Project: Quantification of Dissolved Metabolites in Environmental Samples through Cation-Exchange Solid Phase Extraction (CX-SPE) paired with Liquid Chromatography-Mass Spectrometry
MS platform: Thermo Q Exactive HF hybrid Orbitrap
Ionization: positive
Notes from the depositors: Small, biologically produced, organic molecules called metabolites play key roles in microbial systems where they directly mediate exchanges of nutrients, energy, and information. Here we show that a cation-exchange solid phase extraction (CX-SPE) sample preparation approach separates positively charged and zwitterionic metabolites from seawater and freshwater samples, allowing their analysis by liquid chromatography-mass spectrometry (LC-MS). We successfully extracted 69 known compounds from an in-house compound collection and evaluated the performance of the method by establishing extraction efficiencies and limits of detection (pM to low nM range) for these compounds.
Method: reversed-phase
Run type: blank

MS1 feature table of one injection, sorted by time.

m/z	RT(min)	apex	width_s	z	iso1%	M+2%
341.267	10.55	5.6e4	3	-	-	-
363.311	10.56	9.9e4	4	-	-	-
408.054	10.56	1.1e5	10	-	-	-
181.014	10.57	5.8e4	6	-	-	-
269.190	10.58	1.5e5	3	1	25	-
247.013	10.58	6.6e4	311	-	-	-
102.092	10.58	1.2e5	2	-	-	-
269.248	10.58	7.2e4	4	-	-	-
407.051	10.59	3.6e5	10	-	-	-
200.008	10.59	2.6e5	451	-	-	-
288.233	10.59	1.9e5	4	-	-	-
388.245	10.59	5.4e4	2	-	-	-
453.258	10.60	1.0e5	3	1	31	-
102.028	10.61	1.1e5	5	-	-	-
122.539	10.61	5.9e4	7	-	-	-
232.081	10.62	6.9e4	6	-	-	-
486.192	10.62	5.6e4	9	-	-	-
102.092	10.62	1.5e5	4	-	-	-
101.768	10.62	5.3e4	5	-	-	-
102.302	10.63	5.1e4	5	-	-	-
388.212	10.64	3.8e5	7	1	25	-
360.181	10.64	3.1e5	7	1	23	-
91.030	10.64	1.3e5	23	-	-	-
324.217	10.64	1.3e5	6	1	22	-
105.034	10.64	1.1e5	7	-	-	-
524.362	10.65	5.3e4	6	-	-	-
480.336	10.65	1.1e5	6	2	56	-
600.469	10.65	5.9e4	4	-	-	-
219.607	10.66	1.1e5	3	-	-	-
556.443	10.66	1.0e5	3	1	28	-
502.349	10.66	8.3e4	5	2	51	-
122.556	10.66	6.3e4	17	-	-	-
312.269	10.66	5.9e4	38	-	-	-
300.269	10.66	5.1e4	29	-	-	-
277.180	10.67	1.5e5	3	1	20	-
458.323	10.67	1.2e5	6	2	63	-
512.417	10.67	1.1e5	4	1	32	-
205.086	10.68	7.0e4	4	-	-	-
436.310	10.68	5.8e4	6	-	-	-
576.239	10.68	5.2e4	5	-	-	-
301.141	10.68	1.7e5	6	-	-	-
468.390	10.68	1.6e5	3	1	24	-
228.232	10.69	1.0e5	7	-	-	-
271.206	10.70	2.1e5	3	1	26	-
285.112	10.70	8.1e4	5	-	-	-
678.480	10.70	6.5e4	7	-	-	-
424.364	10.70	2.1e5	3	1	22	-
722.506	10.71	6.7e4	6	1	47	-
380.338	10.71	2.2e5	3	1	19	-
102.092	10.71	1.3e5	3	-	-	-
336.311	10.72	2.3e5	3	1	16	-
341.267	10.72	5.4e4	3	-	-	-
319.285	10.72	1.4e5	3	1	23	-
634.453	10.72	9.5e4	4	1	33	-
363.311	10.72	8.2e4	3	-	-	-
324.269	10.72	6.1e4	34	-	-	-
404.135	10.72	5.7e4	3	-	-	-
407.051	10.73	3.4e5	5	1	29	8
188.564	10.73	2.7e5	16	-	-	-
406.057	10.73	2.2e5	4	-	-	-
475.298	10.73	6.5e4	4	-	-	-
492.325	10.73	5.3e4	3	-	-	-
181.014	10.74	6.8e4	4	-	-	-
292.285	10.74	5.9e4	3	-	-	-
347.212	10.74	3.7e5	3	1	29	-
275.258	10.74	1.1e5	4	-	-	-
546.401	10.75	1.1e5	5	-	-	-
502.375	10.75	9.6e4	6	1	33	-
211.581	10.75	9.3e4	3	-	-	-
590.427	10.75	7.9e4	6	-	-	-
232.094	10.75	5.4e4	3	-	-	-
296.230	10.76	1.8e5	5	-	-	-
103.038	10.76	1.4e5	295	-	-	-
209.987	10.76	8.9e4	339	-	-	-
414.322	10.78	1.6e5	6	1	33	-
420.290	10.78	1.3e5	4	1	27	-
102.028	10.78	1.2e5	11	-	-	-
331.226	10.78	6.1e4	7	-	-	-
121.065	10.78	5.3e4	8	-	-	-
458.348	10.78	1.1e5	6	-	-	-
102.302	10.78	5.5e4	12	-	-	-
101.768	10.78	5.5e4	16	-	-	-
208.117	10.79	6.6e4	5	-	-	-
281.169	10.79	9.1e4	3	-	-	-
228.631	10.79	6.0e4	6	-	-	-
370.296	10.80	2.2e5	6	1	24	-
102.092	10.80	1.5e5	5	-	-	-
326.269	10.80	8.6e4	6	-	-	-
238.199	10.80	7.8e4	4	-	-	-
365.230	10.80	8.7e4	5	-	-	-
278.220	10.80	6.8e4	7	-	-	-
181.014	10.80	5.6e4	3	-	-	-
418.274	10.80	5.5e4	3	-	-	-
332.295	10.81	1.4e5	8	-	-	-
375.251	10.81	7.8e4	6	-	-	-
388.306	10.81	5.4e4	5	-	-	-
333.106	10.82	1.3e5	3	1	28	-
232.128	10.82	7.9e4	5	-	-	-
297.083	10.82	2.1e5	3	-	-	-
223.064	10.82	1.7e5	3	-	-	-
